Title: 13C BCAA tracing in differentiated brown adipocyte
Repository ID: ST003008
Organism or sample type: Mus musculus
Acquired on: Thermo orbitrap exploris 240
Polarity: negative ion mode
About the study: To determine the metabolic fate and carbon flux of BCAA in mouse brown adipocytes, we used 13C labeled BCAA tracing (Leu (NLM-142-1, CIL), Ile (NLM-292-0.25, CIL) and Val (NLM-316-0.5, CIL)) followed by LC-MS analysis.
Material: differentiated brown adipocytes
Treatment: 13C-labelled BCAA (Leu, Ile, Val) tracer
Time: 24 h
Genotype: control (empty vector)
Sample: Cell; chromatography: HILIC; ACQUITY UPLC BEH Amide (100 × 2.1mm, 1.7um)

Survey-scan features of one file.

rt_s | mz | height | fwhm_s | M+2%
121 | 226.0293 | 9.4e4 | 21 | -
121 | 114.9345 | 8.6e4 | 11 | -
121 | 327.0212 | 8.6e4 | 7 | -
121 | 269.2488 | 7.7e4 | 18 | -
121 | 211.0280 | 1.2e6 | 12 | -
121 | 127.0168 | 1.1e6 | 5 | -
121 | 287.0445 | 7.7e5 | 4 | -
121 | 134.0473 | 7.2e5 | 6 | -
121 | 293.1761 | 7.1e5 | 17 | -
121 | 325.1846 | 4.7e5 | 8 | -
121 | 119.9762 | 4.6e5 | 69 | -
121 | 311.1689 | 4.5e5 | 7 | -
121 | 203.0854 | 3.1e5 | 15 | -
121 | 374.8943 | 3.0e5 | 17 | -
121 | 253.0207 | 3.0e5 | 14 | -
121 | 265.1576 | 2.9e5 | 8 | -
121 | 78.9189 | 2.9e5 | 10 | -
121 | 80.9168 | 2.9e5 | 6 | -
121 | 267.0907 | 2.8e5 | 17 | -
121 | 163.0400 | 2.7e5 | 5 | -
121 | 182.0459 | 2.5e5 | 5 | -
121 | 150.0231 | 1.8e5 | 13 | -
121 | 162.0197 | 1.7e5 | 17 | -
121 | 239.0230 | 1.6e5 | 10 | -
121 | 299.0443 | 1.5e5 | 6 | -
121 | 339.1996 | 1.4e5 | 10 | -
121 | 223.0282 | 1.2e5 | 11 | -
121 | 245.1396 | 1.2e5 | 8 | -
121 | 175.0248 | 1.2e5 | 14 | -
121 | 216.1066 | 1.1e5 | 14 | -
121 | 201.0708 | 1.1e5 | 23 | -
121 | 97.0295 | 9.4e4 | 8 | -
121 | 297.2437 | 8.2e4 | 15 | -
121 | 177.0306 | 7.5e4 | 6 | -
121 | 309.1711 | 7.4e4 | 10 | -
121 | 72.0091 | 7.4e4 | 33 | -
122 | 164.0353 | 6.4e5 | 13 | -
122 | 165.0669 | 6.2e5 | 14 | -
122 | 135.9452 | 5.4e5 | 79 | -
122 | 124.9800 | 2.8e5 | 30 | -
122 | 330.9021 | 2.3e5 | 16 | -
122 | 152.0064 | 2.0e5 | 11 | -
122 | 117.0365 | 1.9e5 | 12 | -
122 | 121.9918 | 1.7e5 | 17 | -
122 | 314.9824 | 1.6e5 | 15 | -
122 | 108.0125 | 1.6e5 | 14 | -
122 | 474.8540 | 1.3e5 | 13 | -
122 | 209.0838 | 1.2e5 | 10 | -
122 | 161.0357 | 1.2e5 | 16 | -
122 | 398.2658 | 1.2e5 | 14 | -
122 | 157.0506 | 1.2e5 | 17 | -
122 | 99.0200 | 8.4e4 | 14 | -
123 | 194.0571 | 2.8e5 | 14 | -
123 | 208.0828 | 2.8e5 | 14 | -
123 | 247.9995 | 2.7e5 | 10 | -
123 | 270.9351 | 2.2e5 | 14 | -
123 | 275.0862 | 2.1e5 | 17 | -
123 | 85.0295 | 1.6e5 | 31 | -
123 | 156.9985 | 1.5e5 | 17 | -
123 | 156.0014 | 1.5e5 | 33 | -
123 | 179.0294 | 1.3e5 | 16 | -
123 | 370.9536 | 1.3e5 | 11 | -
123 | 202.0960 | 1.3e5 | 5 | -
123 | 158.9774 | 1.3e5 | 12 | -
123 | 174.9622 | 1.2e5 | 16 | -
123 | 152.9863 | 1.2e5 | 12 | -
123 | 222.0984 | 1.1e5 | 12 | -
123 | 213.1498 | 1.1e5 | 17 | -
123 | 241.0726 | 1.0e5 | 8 | -
123 | 154.0372 | 9.8e4 | 24 | -
123 | 163.0514 | 7.4e4 | 5 | -
124 | 276.0297 | 5.4e5 | 63 | -
124 | 136.1075 | 2.0e5 | 13 | -
124 | 199.9782 | 1.9e5 | 12 | -
124 | 166.0621 | 1.8e5 | 27 | -
124 | 222.0701 | 1.1e5 | 9 | -
124 | 196.0252 | 1.0e5 | 34 | -
124 | 245.0085 | 9.3e4 | 10 | -
124 | 160.9745 | 8.5e4 | 18 | -
124 | 156.0052 | 8.5e4 | 39 | -
124 | 207.0512 | 8.1e4 | 21 | -
124 | 212.0315 | 8.1e4 | 10 | -
124 | 387.1294 | 7.4e4 | 13 | -
125 | 168.0666 | 6.8e5 | 15 | -
125 | 281.1244 | 5.2e5 | 12 | -
125 | 285.0106 | 4.7e5 | 13 | -
125 | 151.0653 | 4.3e5 | 17 | -
125 | 396.9307 | 4.0e5 | 14 | -
125 | 184.0286 | 2.7e5 | 17 | -
125 | 197.0569 | 2.5e5 | 16 | -
125 | 113.0245 | 2.2e5 | 17 | -
125 | 265.0752 | 2.0e5 | 14 | -
125 | 178.0509 | 1.5e5 | 10 | -
125 | 170.0459 | 1.3e5 | 11 | -
125 | 144.0302 | 1.3e5 | 20 | -
125 | 151.0712 | 9.8e4 | 12 | -
125 | 83.0251 | 8.5e4 | 48 | -
126 | 183.0874 | 9.1e5 | 10 | -
126 | 99.0087 | 7.1e5 | 6 | -
126 | 347.2799 | 3.5e5 | 14 | -
126 | 336.9645 | 2.7e5 | 17 | -
126 | 226.0433 | 2.6e5 | 10 | -
126 | 161.0455 | 2.5e5 | 17 | -
126 | 259.9995 | 2.5e5 | 12 | -
126 | 88.0404 | 2.4e5 | 14 | -
126 | 193.0256 | 2.3e5 | 16 | -
126 | 235.1818 | 1.9e5 | 15 | -
126 | 234.0984 | 1.8e5 | 16 | -
126 | 130.0147 | 1.4e5 | 13 | -
126 | 282.0654 | 1.0e5 | 7 | -
126 | 202.0576 | 1.0e5 | 9 | -
126 | 430.8610 | 9.9e4 | 10 | -
126 | 194.0535 | 9.9e4 | 10 | -
126 | 278.0364 | 9.5e4 | 7 | -
126 | 233.0667 | 9.4e4 | 10 | -
126 | 496.8902 | 8.3e4 | 10 | -
126 | 126.0309 | 7.7e4 | 15 | -
127 | 71.0139 | 4.9e5 | 12 | -
127 | 233.0100 | 2.4e5 | 10 | -
127 | 175.0432 | 1.8e5 | 11 | -
127 | 112.0153 | 1.6e5 | 17 | -
127 | 294.1197 | 1.5e5 | 14 | -
128 | 112.0234 | 4.4e5 | 16 | -
128 | 288.9512 | 3.4e5 | 14 | -
128 | 307.0469 | 3.0e5 | 10 | -
128 | 292.9770 | 2.9e5 | 12 | -
128 | 177.0405 | 2.3e5 | 14 | -
128 | 103.0037 | 2.2e5 | 13 | -
128 | 412.9047 | 2.1e5 | 12 | -
128 | 327.1300 | 1.9e5 | 17 | -
128 | 434.2662 | 1.9e5 | 4 | -
128 | 114.9363 | 1.7e5 | 10 | -
128 | 241.2175 | 1.4e5 | 21 | -
128 | 100.0121 | 1.2e5 | 16 | -
128 | 352.9377 | 1.2e5 | 16 | -
128 | 330.9565 | 1.1e5 | 15 | -
128 | 194.0492 | 1.1e5 | 18 | -
128 | 133.9959 | 1.0e5 | 10 | -
128 | 197.0124 | 1.0e5 | 14 | -
128 | 243.0543 | 9.7e4 | 9 | -
128 | 208.0284 | 8.2e4 | 13 | -
128 | 474.9084 | 7.8e4 | 12 | -
128 | 414.8869 | 2.9e5 | 13 | -
128 | 106.0424 | 2.5e5 | 27 | -
128 | 137.9406 | 2.0e5 | 41 | -
128 | 230.0241 | 1.7e5 | 17 | -
128 | 112.9993 | 1.4e5 | 15 | -
128 | 74.0248 | 1.1e5 | 14 | -
128 | 117.0558 | 9.9e4 | 7 | -
128 | 147.0299 | 9.5e4 | 11 | -
128 | 95.0251 | 8.6e4 | 72 | -
128 | 303.0211 | 8.5e4 | 9 | -
129 | 147.0452 | 4.2e5 | 21 | -
129 | 137.0456 | 3.1e5 | 17 | -
129 | 224.1139 | 2.5e5 | 18 | -
129 | 281.2488 | 2.5e5 | 17 | -
129 | 336.9100 | 2.1e5 | 12 | -
129 | 373.2957 | 2.1e5 | 14 | -
129 | 255.9608 | 2.0e5 | 17 | -
129 | 375.3114 | 2.0e5 | 16 | -
129 | 295.1400 | 1.7e5 | 16 | -
129 | 240.0376 | 1.6e5 | 15 | -
129 | 98.0248 | 1.6e5 | 27 | -
129 | 231.0874 | 1.5e5 | 9 | -
129 | 167.0350 | 1.4e5 | 23 | -
129 | 292.1920 | 1.2e5 | 11 | -
129 | 227.1654 | 1.2e5 | 18 | -
129 | 276.9431 | 1.1e5 | 17 | -
129 | 234.0078 | 1.0e5 | 7 | -
129 | 275.0571 | 9.5e4 | 10 | -
129 | 195.0412 | 9.4e4 | 9 | -
129 | 95.9761 | 8.5e4 | 34 | -
129 | 235.1200 | 8.0e4 | 9 | -
130 | 314.9281 | 1.1e6 | 17 | -
130 | 107.0503 | 8.9e5 | 27 | -
130 | 72.9931 | 5.0e5 | 18 | -
130 | 284.2678 | 2.9e5 | 19 | -
130 | 365.1174 | 2.9e5 | 19 | -
130 | 238.0934 | 2.0e5 | 13 | -
130 | 200.0024 | 1.1e5 | 12 | -
130 | 234.9760 | 1.0e5 | 19 | -
130 | 108.0217 | 1.0e5 | 26 | -
130 | 202.1019 | 9.1e4 | 25 | -
130 | 116.0718 | 8.7e4 | 13 | -
130 | 129.0194 | 8.1e4 | 27 | -
130 | 133.0507 | 8.1e4 | 12 | -
130 | 269.2125 | 7.8e4 | 8 | -
131 | 151.0636 | 1.0e6 | 4 | -
131 | 184.0615 | 4.9e5 | 16 | -
131 | 129.0139 | 4.4e5 | 18 | -
131 | 151.0659 | 4.0e5 | 5 | -
131 | 270.0733 | 2.9e5 | 16 | -
131 | 199.1706 | 2.2e5 | 20 | -
131 | 308.1354 | 2.1e5 | 20 | -
131 | 211.9732 | 2.0e5 | 17 | -
131 | 338.9637 | 1.7e5 | 6 | -
131 | 146.0248 | 1.6e5 | 17 | -
131 | 277.0125 | 1.5e5 | 31 | -
131 | 233.9788 | 1.4e5 | 16 | -
131 | 187.0977 | 1.4e5 | 23 | -
131 | 365.0657 | 1.4e5 | 5 | -
131 | 151.0689 | 1.3e5 | 15 | -
131 | 288.0861 | 1.1e5 | 11 | -
131 | 156.9442 | 1.0e5 | 7 | -
131 | 109.9421 | 9.0e4 | 39 | -
131 | 109.0408 | 8.7e4 | 31 | -
131 | 118.9926 | 8.1e4 | 28 | -
131 | 408.8789 | 8.1e4 | 17 | -
131 | 145.0143 | 7.4e4 | 27 | -
132 | 309.0706 | 9.4e5 | 13 | -
132 | 202.0865 | 5.9e5 | 15 | -
132 | 310.9023 | 4.7e5 | 8 | -
132 | 113.9914 | 4.4e5 | 25 | -
132 | 305.0449 | 4.0e5 | 5 | -
132 | 273.0729 | 4.0e5 | 13 | -
132 | 157.1234 | 3.4e5 | 13 | -
132 | 203.0866 | 3.4e5 | 17 | -
132 | 455.1421 | 3.3e5 | 13 | -
132 | 391.0733 | 2.7e5 | 11 | -
132 | 202.0883 | 2.7e5 | 8 | -
132 | 325.0447 | 2.7e5 | 8 | -
132 | 234.9216 | 2.5e5 | 20 | -
132 | 292.8917 | 2.4e5 | 6 | -
132 | 122.9789 | 1.9e5 | 16 | -
132 | 369.0912 | 1.7e5 | 14 | -
132 | 214.0490 | 1.6e5 | 11 | -
132 | 228.0647 | 1.5e5 | 15 | -
132 | 383.0217 | 1.3e5 | 10 | -
132 | 179.0404 | 1.1e5 | 10 | -
132 | 136.0405 | 1.1e5 | 16 | -
132 | 163.0612 | 1.1e5 | 14 | -
132 | 195.0141 | 1.1e5 | 16 | -
132 | 204.0879 | 1.1e5 | 12 | -
132 | 407.0472 | 9.6e4 | 14 | -
132 | 316.9824 | 8.4e4 | 21 | -
132 | 112.0517 | 8.4e4 | 6 | -
132 | 311.9018 | 8.0e4 | 7 | -
132 | 169.0274 | 8.0e4 | 6 | -
133 | 365.0111 | 5.4e5 | 9 | -
133 | 203.0862 | 3.6e5 | 25 | -
133 | 227.0721 | 3.2e5 | 7 | -
133 | 339.0942 | 3.0e5 | 11 | -
133 | 145.0871 | 1.8e5 | 15 | -
133 | 202.0924 | 1.7e5 | 11 | -
133 | 329.0814 | 1.1e5 | 6 | -
133 | 222.9533 | 1.0e5 | 16 | -
133 | 224.0201 | 8.1e4 | 13 | -
133 | 165.0511 | 7.8e4 | 19 | -
133 | 283.0202 | 7.7e4 | 28 | -
134 | 202.0739 | 1.0e6 | 12 | -
134 | 295.1036 | 3.4e5 | 17 | -
134 | 103.0401 | 1.4e5 | 18 | -
134 | 173.0819 | 1.1e5 | 24 | -
134 | 226.0126 | 1.0e5 | 7 | -
134 | 195.0081 | 9.7e4 | 21 | -
134 | 416.0218 | 7.6e4 | 33 | -
135 | 203.0743 | 4.5e5 | 29 | -
135 | 210.0981 | 2.7e5 | 31 | -
135 | 213.0770 | 2.5e5 | 11 | -
135 | 96.9600 | 1.9e5 | 7 | -
135 | 121.0324 | 1.6e5 | 11 | -
135 | 227.0749 | 1.3e5 | 11 | -
135 | 205.0289 | 1.0e5 | 45 | -
135 | 265.0511 | 8.6e4 | 10 | -
135 | 273.0563 | 7.4e4 | 11 | -
135 | 191.0132 | 6.0e5 | 4 | -
135 | 171.9965 | 3.6e5 | 8 | -
135 | 399.0714 | 3.4e5 | 7 | -
135 | 271.0592 | 2.0e5 | 15 | -
135 | 116.9725 | 2.0e5 | 21 | -
135 | 229.0715 | 1.6e5 | 17 | -
135 | 166.0146 | 1.2e5 | 27 | -
135 | 126.9051 | 1.2e5 | 42 | -
135 | 271.9487 | 8.2e4 | 11 | -
136 | 202.0730 | 7.5e5 | 23 | -
136 | 306.1310 | 5.1e5 | 14 | -
136 | 253.0001 | 4.7e5 | 7 | -
136 | 79.9573 | 3.2e5 | 9 | -
136 | 266.0446 | 2.9e5 | 13 | -
136 | 171.0029 | 2.4e5 | 6 | -
136 | 114.9948 | 2.3e5 | 16 | -
136 | 228.9555 | 2.1e5 | 9 | -
136 | 373.0206 | 1.6e5 | 7 | -
136 | 201.0172 | 1.4e5 | 21 | -
136 | 282.0865 | 8.9e4 | 12 | -
136 | 252.9677 | 7.9e4 | 18 | -
136 | 389.0909 | 7.9e4 | 5 | -
137 | 191.0133 | 7.1e5 | 4 | -
137 | 235.0824 | 4.6e5 | 17 | -
137 | 262.0415 | 1.3e5 | 21 | -
137 | 227.0604 | 1.2e5 | 10 | -
137 | 340.9517 | 1.1e5 | 9 | -
138 | 255.9746 | 5.3e5 | 10 | -
138 | 151.0581 | 2.1e5 | 11 | -
138 | 219.0065 | 1.1e5 | 18 | -
138 | 292.0680 | 1.1e5 | 8 | -
138 | 123.0338 | 8.6e4 | 21 | -
138 | 130.0147 | 7.4e4 | 16 | -
139 | 113.9914 | 5.6e5 | 7 | -
139 | 351.0500 | 3.9e5 | 13 | -
139 | 183.0435 | 3.6e5 | 3 | -
139 | 381.0590 | 1.9e5 | 10 | -
139 | 298.0782 | 1.7e5 | 13 | -
140 | 163.0401 | 3.5e5 | 9 | -
140 | 236.9937 | 3.0e5 | 26 | -
140 | 143.9915 | 2.8e5 | 19 | -
140 | 158.9774 | 7.6e4 | 5 | -
141 | 122.0329 | 1.0e6 | 12 | -
141 | 261.0382 | 9.5e5 | 21 | -
141 | 264.0127 | 3.6e5 | 26 | -
141 | 328.1254 | 1.7e5 | 13 | -
141 | 198.9804 | 1.5e5 | 8 | -
141 | 245.1144 | 1.4e5 | 19 | -
141 | 187.0193 | 1.3e5 | 10 | -
141 | 206.0207 | 9.4e4 | 49 | -
141 | 231.0988 | 8.6e4 | 18 | -
141 | 165.0599 | 8.5e4 | 11 | -
141 | 363.1195 | 8.1e4 | 10 | -
141 | 325.1507 | 5.2e5 | 19 | -
141 | 393.1302 | 4.2e5 | 12 | -
141 | 114.9948 | 3.1e5 | 5 | -
141 | 87.0451 | 2.0e5 | 4 | -
141 | 247.0589 | 1.7e5 | 19 | -
141 | 323.0540 | 1.6e5 | 16 | -
141 | 317.0993 | 1.6e5 | 12 | -
141 | 212.0413 | 1.5e5 | 10 | -
141 | 227.0616 | 1.4e5 | 7 | -
141 | 291.0606 | 7.8e4 | 10 | -
142 | 182.0402 | 4.0e5 | 3 | -
142 | 185.0222 | 3.4e5 | 10 | -
142 | 149.0456 | 2.7e5 | 10 | -
142 | 119.0351 | 1.9e5 | 24 | -
143 | 137.0915 | 9.4e5 | 4 | -
143 | 366.0610 | 2.9e5 | 5 | -
143 | 181.0395 | 9.6e4 | 11 | -
143 | 331.9731 | 8.4e4 | 4 | -
144 | 79.9573 | 3.5e5 | 4 | -
144 | 182.9887 | 1.8e5 | 65 | -
144 | 271.0825 | 1.3e5 | 10 | -
144 | 131.0350 | 1.3e5 | 14 | -
144 | 411.1182 | 9.1e4 | 5 | -
145 | 219.9897 | 4.0e5 | 12 | -
145 | 111.9473 | 1.1e5 | 52 | -
145 | 282.0056 | 7.7e4 | 10 | -
146 | 203.0326 | 1.0e6 | 20 | -
146 | 179.9890 | 5.3e5 | 58 | -
146 | 163.0401 | 3.3e5 | 7 | -
146 | 217.0175 | 1.4e5 | 20 | -
146 | 184.0421 | 7.5e4 | 7 | -
147 | 79.9573 | 3.1e5 | 6 | -
147 | 268.0215 | 2.5e5 | 20 | -
147 | 211.0282 | 2.2e5 | 11 | -
147 | 206.0072 | 2.1e5 | 18 | -
147 | 122.9792 | 1.3e5 | 28 | -
147 | 241.0598 | 9.6e4 | 14 | -
148 | 193.0719 | 1.4e5 | 10 | -
148 | 167.9972 | 9.5e4 | 12 | -
148 | 143.0714 | 8.2e4 | 13 | -
148 | 285.0359 | 7.5e4 | 17 | -
148 | 181.0004 | 4.7e5 | 38 | -
148 | 121.0321 | 2.1e5 | 9 | -
148 | 122.9775 | 1.8e5 | 5 | -
148 | 265.0479 | 1.6e5 | 17 | -
148 | 268.0788 | 8.9e4 | 9 | -
148 | 205.0828 | 8.0e4 | 15 | -
149 | 97.0407 | 1.2e5 | 18 | -
150 | 253.0931 | 2.3e5 | 14 | -
150 | 229.0485 | 8.2e4 | 14 | -
151 | 133.0781 | 7.3e5 | 5 | -
151 | 181.0176 | 1.2e5 | 9 | -
151 | 135.0664 | 9.1e4 | 11 | -
151 | 239.9702 | 8.5e4 | 21 | -
152 | 225.0981 | 2.7e5 | 12 | -
152 | 315.0837 | 1.0e5 | 11 | -
152 | 374.2214 | 8.0e4 | 20 | -
152 | 401.2404 | 3.5e5 | 20 | -
152 | 90.0185 | 3.4e5 | 5 | -
152 | 231.0276 | 3.3e5 | 13 | -
152 | 242.1763 | 2.3e5 | 8 | -
153 | 113.9914 | 6.5e5 | 20 | -
153 | 186.0773 | 9.1e4 | 50 | -
153 | 281.0879 | 8.2e4 | 7 | -
154 | 169.0118 | 1.1e6 | 6 | -
154 | 165.0193 | 5.1e5 | 13 | -
154 | 207.9535 | 2.9e5 | 44 | -
154 | 340.0104 | 2.1e5 | 12 | -
154 | 161.9137 | 1.5e5 | 22 | -
154 | 392.9191 | 1.3e5 | 21 | -
154 | 270.0885 | 1.1e5 | 18 | -
154 | 228.0450 | 9.9e4 | 20 | -
154 | 232.9739 | 9.5e4 | 23 | -
155 | 293.0419 | 1.2e5 | 15 | -
155 | 275.0459 | 1.1e5 | 38 | -
155 | 250.0334 | 9.9e4 | 24 | -
155 | 238.9908 | 9.6e4 | 27 | -
155 | 348.9897 | 9.3e4 | 11 | -
155 | 316.9213 | 8.2e4 | 14 | -
156 | 289.0332 | 8.4e5 | 9 | 7
156 | 281.9845 | 1.9e5 | 25 | -
156 | 231.9436 | 1.5e5 | 56 | -
